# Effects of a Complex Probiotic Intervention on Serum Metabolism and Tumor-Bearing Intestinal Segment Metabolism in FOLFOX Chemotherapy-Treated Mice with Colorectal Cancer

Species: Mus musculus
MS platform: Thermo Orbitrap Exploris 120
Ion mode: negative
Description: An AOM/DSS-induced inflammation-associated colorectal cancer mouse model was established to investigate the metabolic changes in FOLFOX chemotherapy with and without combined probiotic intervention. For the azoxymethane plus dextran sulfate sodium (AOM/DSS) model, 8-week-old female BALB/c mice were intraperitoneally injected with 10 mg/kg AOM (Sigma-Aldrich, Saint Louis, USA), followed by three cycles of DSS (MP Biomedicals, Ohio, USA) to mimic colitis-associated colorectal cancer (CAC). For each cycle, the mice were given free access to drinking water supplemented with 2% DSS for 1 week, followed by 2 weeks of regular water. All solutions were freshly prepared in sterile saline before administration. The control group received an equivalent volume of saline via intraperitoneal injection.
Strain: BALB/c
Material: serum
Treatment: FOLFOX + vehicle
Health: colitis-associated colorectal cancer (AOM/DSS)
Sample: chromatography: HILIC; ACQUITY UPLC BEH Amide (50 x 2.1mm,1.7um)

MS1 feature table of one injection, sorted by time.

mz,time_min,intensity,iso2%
111.020,1.82,1.6e5,-
440.177,1.82,1.6e5,-
583.337,1.83,1.9e6,-
1105.739,1.83,1.6e6,-
1079.669,1.83,1.4e6,-
190.054,1.83,1.3e6,-
1077.653,1.83,1.2e6,-
664.378,1.83,1.2e6,-
544.315,1.83,1.1e6,41
616.290,1.83,7.8e5,-
506.324,1.83,7.0e5,-
680.352,1.83,6.5e5,-
182.012,1.83,5.8e5,-
640.334,1.83,5.7e5,-
664.452,1.83,3.9e5,-
632.262,1.83,3.9e5,-
514.305,1.83,3.8e5,-
600.329,1.83,3.5e5,-
844.604,1.83,2.9e5,-
643.308,1.83,2.7e5,-
656.308,1.83,2.6e5,-
636.259,1.83,2.4e5,-
889.697,1.83,2.4e5,-
704.363,1.83,2.3e5,-
1101.710,1.84,1.4e6,-
638.438,1.84,1.4e6,-
538.350,1.84,1.1e6,-
216.123,1.84,7.9e5,-
1047.638,1.84,7.7e5,-
146.965,1.84,5.7e5,-
622.370,1.84,5.6e5,-
1075.634,1.84,5.5e5,-
1099.694,1.84,4.8e5,-
552.364,1.84,4.2e5,-
571.334,1.84,3.5e5,-
636.303,1.84,3.2e5,-
596.357,1.84,3.2e5,-
123.902,1.84,3.2e5,-
662.362,1.84,2.9e5,-
987.674,1.84,2.9e5,-
818.588,1.84,2.6e5,-
705.515,1.84,2.5e5,-
641.416,1.84,2.1e5,-
273.170,1.84,1.9e5,-
119.946,1.84,1.4e5,-
504.308,1.85,1.5e6,-
1051.632,1.85,1.3e6,-
660.347,1.85,8.5e5,-
151.006,1.85,7.2e5,-
1050.629,1.85,6.9e5,-
156.990,1.85,6.7e5,-
262.059,1.85,6.1e5,-
614.395,1.85,4.8e5,-
494.323,1.85,4.8e5,-
254.014,1.85,4.6e5,-
588.259,1.85,4.6e5,-
612.260,1.85,4.1e5,-
158.060,1.85,4.0e5,-
590.255,1.85,3.7e5,-
636.419,1.85,3.6e5,-
235.973,1.85,3.4e5,-
112.015,1.85,2.6e5,-
566.346,1.85,2.2e5,-
491.237,1.85,2.0e5,-
269.248,1.85,1.9e5,-
192.958,1.85,1.8e5,-
677.486,1.85,1.4e5,-
1019.607,1.86,1.7e6,-
598.371,1.86,1.3e6,-
226.082,1.86,1.3e6,-
652.321,1.86,8.8e5,-
461.107,1.86,8.6e5,-
612.302,1.86,7.9e5,-
1076.641,1.86,7.3e5,-
995.606,1.86,6.9e5,-
325.088,1.86,6.7e5,-
201.025,1.86,6.7e5,-
1043.607,1.86,6.5e5,-
155.001,1.86,5.7e5,-
154.947,1.86,5.4e5,-
676.323,1.86,5.1e5,-
576.330,1.86,4.9e5,-
286.103,1.86,4.8e5,-
887.682,1.86,4.5e5,-
959.643,1.86,4.2e5,-
138.056,1.86,4.0e5,-
712.331,1.86,4.0e5,-
604.233,1.86,3.7e5,-
659.511,1.86,3.4e5,-
172.957,1.86,2.8e5,-
614.303,1.86,2.5e5,-
570.337,1.86,2.2e5,-
134.865,1.86,1.9e5,-
190.035,1.86,1.8e5,-
253.030,1.86,1.7e5,-
86.024,1.86,1.6e5,-
488.089,1.86,1.4e5,-
462.297,1.87,1.4e6,-
610.407,1.87,1.2e6,-
277.082,1.87,8.0e5,-
284.267,1.87,7.8e5,-
1100.632,1.87,7.7e5,-
1124.646,1.87,7.6e5,-
537.328,1.87,4.4e5,-
113.024,1.87,2.9e5,-
109.040,1.87,2.7e5,-
657.494,1.87,2.3e5,-
864.574,1.87,2.1e5,-
125.899,1.87,2.0e5,-
708.347,1.88,1.2e6,-
156.066,1.88,1.1e6,-
1125.651,1.88,1.1e6,-
670.369,1.88,8.5e5,-
572.348,1.88,8.2e5,-
481.234,1.88,8.1e5,-
552.329,1.88,7.1e5,-
724.322,1.88,6.7e5,-
540.328,1.88,6.4e5,-
630.374,1.88,5.5e5,-
214.108,1.88,3.6e5,-
262.092,1.88,3.0e5,-
197.092,1.88,1.8e5,-
869.552,1.90,1.8e6,-
478.292,1.90,1.6e6,-
605.321,1.90,1.4e6,-
98.024,1.90,9.5e5,-
1097.680,1.90,9.4e5,-
244.082,1.90,4.7e5,-
609.329,1.90,4.3e5,-
1023.639,1.90,3.6e5,-
297.242,1.90,2.3e5,-
476.277,1.91,1.7e6,-
664.378,1.91,1.4e6,-
606.374,1.91,1.2e6,-
437.265,1.91,1.2e6,-
528.307,1.91,1.2e6,-
293.175,1.91,1.0e6,-
680.353,1.91,8.4e5,-
205.028,1.91,5.3e5,-
897.544,1.92,1.8e6,-
101.173,1.92,1.7e6,-
565.361,1.92,1.4e6,-
211.108,1.92,6.4e5,-
221.640,1.93,1.7e6,-
98.282,1.93,1.7e6,-
967.549,1.93,1.2e6,-
895.531,1.94,1.5e6,-
506.324,1.95,1.6e6,-
674.386,1.95,1.3e6,-
806.493,1.95,6.5e5,-
855.498,1.96,2.0e6,-
214.021,1.96,1.5e6,-
494.322,1.96,8.6e5,-
249.087,1.96,8.6e5,-
544.314,1.96,6.9e5,-
646.357,1.97,1.9e6,-
1043.605,1.97,1.6e6,-
782.493,1.97,1.3e6,-
576.329,1.97,1.2e6,-
566.345,1.97,6.8e5,-
254.033,1.97,6.7e5,-
147.066,1.97,5.0e5,-
115.040,1.97,4.4e5,-
119.034,1.98,1.7e6,-
95.615,1.98,1.5e6,-
522.260,1.98,6.4e5,-
119.298,1.98,6.2e5,-
245.092,1.98,4.8e5,-
136.891,1.98,4.6e5,-
248.092,1.98,3.8e5,-
133.050,1.98,3.8e5,-
116.854,1.98,3.7e5,-
219.175,1.98,3.2e5,-
155.001,1.98,2.6e5,-
116.631,1.99,1.9e6,-
831.500,1.99,1.9e6,-
409.234,1.99,1.6e6,-
116.743,1.99,1.1e6,-
138.587,1.99,9.4e5,-
904.564,1.99,8.9e5,-
559.326,1.99,7.6e5,-
568.393,1.99,6.6e5,-
156.990,1.99,5.4e5,-
598.370,1.99,5.4e5,-
469.098,1.99,5.1e5,-
158.081,1.99,4.6e5,-
999.635,1.99,4.3e5,-
97.040,1.99,4.0e5,-
214.107,1.99,3.9e5,-
210.016,1.99,3.7e5,-
99.008,1.99,3.7e5,-
208.028,1.99,3.7e5,-
122.975,1.99,3.7e5,-
154.947,1.99,3.2e5,-
208.985,1.99,2.8e5,-
138.838,1.99,2.6e5,-
236.104,1.99,2.4e5,-
102.038,1.99,2.0e5,-
92.725,2.00,1.7e6,-
652.319,2.00,1.6e6,-
566.381,2.00,1.4e6,-
87.045,2.00,6.9e5,-
712.337,2.00,6.2e5,-
1131.679,2.00,5.5e5,-
1048.664,2.00,5.2e5,-
989.652,2.00,4.8e5,-
435.250,2.00,4.3e5,-
762.404,2.00,4.0e5,-
94.980,2.00,3.7e5,-
106.041,2.00,3.2e5,-
394.102,2.02,1.8e6,-
256.235,2.02,1.3e6,-
973.620,2.02,1.3e6,-
494.359,2.02,9.0e5,-
498.261,2.02,8.0e5,-
807.499,2.02,7.5e5,-
201.025,2.02,4.4e5,-
528.286,2.02,3.7e5,-
123.902,2.02,3.7e5,-
109.040,2.02,3.6e5,-
235.972,2.02,3.2e5,-
186.113,2.02,2.6e5,-
466.292,2.03,1.4e6,-
1080.687,2.03,7.7e5,-
582.341,2.03,7.0e5,-
615.276,2.03,4.4e5,-
247.062,2.03,2.5e5,-
604.232,2.03,2.2e5,-
596.390,2.03,1.9e5,-
267.072,2.04,1.9e6,-
947.606,2.04,1.5e6,-
526.312,2.04,1.1e6,-
241.092,2.04,9.6e5,-
248.081,2.04,8.3e5,-
696.368,2.04,7.1e5,-
561.254,2.04,5.4e5,-
277.023,2.04,5.4e5,-
247.012,2.04,4.7e5,-
189.034,2.04,3.3e5,-
631.250,2.04,3.2e5,-
474.261,2.04,2.9e5,-
228.992,2.04,2.4e5,-
588.258,2.04,2.2e5,-
590.254,2.04,1.8e5,-
737.535,2.04,1.6e5,-
269.211,2.04,1.5e5,-
466.328,2.05,1.3e6,-
537.254,2.05,1.1e6,-
516.321,2.05,8.7e5,-
564.290,2.05,7.3e5,-
905.560,2.05,7.0e5,-
510.235,2.05,6.5e5,-
543.340,2.05,5.1e5,-
283.067,2.05,4.5e5,-
580.264,2.05,4.3e5,-
174.001,2.05,3.9e5,-
146.982,2.05,3.7e5,-
617.272,2.05,3.7e5,-
223.038,2.05,3.2e5,-
279.997,2.05,1.9e5,-
261.046,2.05,1.7e5,-
269.978,2.05,1.6e5,-
610.371,2.06,8.5e5,-
791.588,2.06,6.8e5,-
553.228,2.06,5.9e5,-
656.355,2.06,4.7e5,-
632.354,2.06,3.5e5,-
288.985,2.06,3.0e5,-
875.616,2.06,1.6e5,-
419.046,2.06,1.4e5,-
307.033,2.07,1.8e6,-
507.222,2.07,1.2e6,-
923.501,2.07,1.2e6,-
925.514,2.07,1.1e6,-
901.542,2.07,9.8e5,19
71.013,2.07,8.9e5,-
291.056,2.07,8.4e5,-
179.055,2.07,8.0e5,-
190.051,2.07,7.7e5,-
379.211,2.07,5.7e5,-
927.534,2.07,4.9e5,-
270.974,2.07,4.9e5,-
189.054,2.07,1.9e5,-
764.554,2.07,1.7e5,-
970.524,2.07,1.5e5,-
72.993,2.07,1.5e5,-
252.978,2.07,1.4e5,-
281.050,2.07,1.2e5,-
192.997,2.07,1.1e5,-
115.020,2.08,1.4e6,-
672.349,2.08,5.3e5,-
448.178,2.08,4.7e5,-
119.946,2.08,3.2e5,-
846.583,2.08,2.5e5,-
925.744,2.08,2.1e5,-
447.182,2.08,2.0e5,-
189.975,2.08,1.9e5,-
148.979,2.08,1.9e5,-
396.075,2.08,1.8e5,-
901.697,2.08,1.3e5,-
197.807,2.09,1.4e6,-
195.810,2.09,8.9e5,-
438.297,2.09,7.8e5,-
199.804,2.09,6.6e5,-
397.071,2.09,5.0e5,-
114.024,2.09,3.2e5,-
874.613,2.09,2.8e5,-
642.339,2.09,2.2e5,-
172.018,2.09,1.9e5,-
793.598,2.09,1.6e5,-
683.099,2.09,1.3e5,-
894.582,2.09,1.1e5,-
377.195,2.10,1.6e6,-
263.058,2.10,3.8e5,-
565.244,2.10,3.0e5,-
648.350,2.10,2.6e5,-
440.191,2.10,2.3e5,-
618.339,2.12,1.7e5,-
818.587,2.12,1.2e5,-
254.033,2.12,1.0e5,-
171.027,2.13,6.9e5,13
540.271,2.13,5.0e5,-
816.573,2.13,1.9e5,-
162.939,2.13,1.6e5,-
844.605,2.13,1.4e5,-
129.019,2.13,1.2e5,-
417.321,2.13,1.1e5,-
626.344,2.13,1.1e5,-
617.272,2.13,9.2e4,-
135.920,2.13,7.4e4,-
173.081,2.13,4.7e4,-
142.050,2.14,1.0e6,-
283.081,2.14,9.5e5,-
103.034,2.14,2.9e5,-
248.081,2.14,1.9e5,-
277.216,2.14,1.5e5,-
158.060,2.14,1.4e5,-
133.031,2.14,8.8e4,-
115.040,2.14,7.8e4,-
868.605,2.14,7.7e4,-
205.159,2.14,7.2e4,-
309.279,2.14,6.7e4,-
87.045,2.14,6.1e4,-
141.016,2.15,1.2e6,-
598.371,2.15,9.7e5,-
151.061,2.15,5.5e5,-
628.381,2.15,4.2e5,-
131.071,2.15,4.0e5,-
156.990,2.15,3.7e5,-
641.089,2.15,1.8e5,-
226.012,2.15,1.4e5,-
389.290,2.15,1.2e5,-
121.029,2.15,1.0e5,-
97.040,2.15,1.0e5,-
871.687,2.15,9.8e4,-
275.057,2.15,9.0e4,-
273.170,2.15,9.0e4,-
326.091,2.15,7.8e4,-
246.980,2.15,7.4e4,-
892.604,2.15,6.0e4,-
296.072,2.16,3.6e5,-
222.076,2.16,2.7e5,-
516.271,2.16,2.0e5,-
256.093,2.16,5.9e4,-
244.082,2.16,5.5e4,-
90.009,2.16,5.3e4,-
155.009,2.17,3.8e5,-
111.019,2.17,2.3e5,-
321.049,2.17,1.9e5,-
291.039,2.17,1.6e5,-
269.053,2.17,1.6e5,-
239.986,2.17,1.3e5,-
162.982,2.17,9.6e4,-
249.988,2.17,7.1e4,-
116.035,2.17,7.1e4,-
415.305,2.17,5.9e4,-
146.024,2.17,5.7e4,-
643.087,2.17,3.7e4,-
607.347,2.18,7.9e5,-
231.027,2.18,6.4e5,-
134.894,2.18,6.3e5,-
626.401,2.18,4.2e5,-
335.065,2.18,4.1e5,-
305.054,2.18,3.6e5,-
614.365,2.18,3.2e5,-
129.036,2.18,2.8e5,-
261.028,2.18,2.7e5,-
511.326,2.18,2.4e5,-
622.370,2.18,2.1e5,-
136.891,2.18,2.1e5,-
247.040,2.18,1.8e5,-
805.604,2.18,1.8e5,-
193.071,2.18,1.3e5,-
202.965,2.18,1.2e5,-
294.178,2.18,1.1e5,-
116.928,2.18,1.1e5,-
286.034,2.18,1.0e5,-
219.018,2.18,9.7e4,-
241.118,2.18,9.1e4,-
163.840,2.18,8.6e4,-
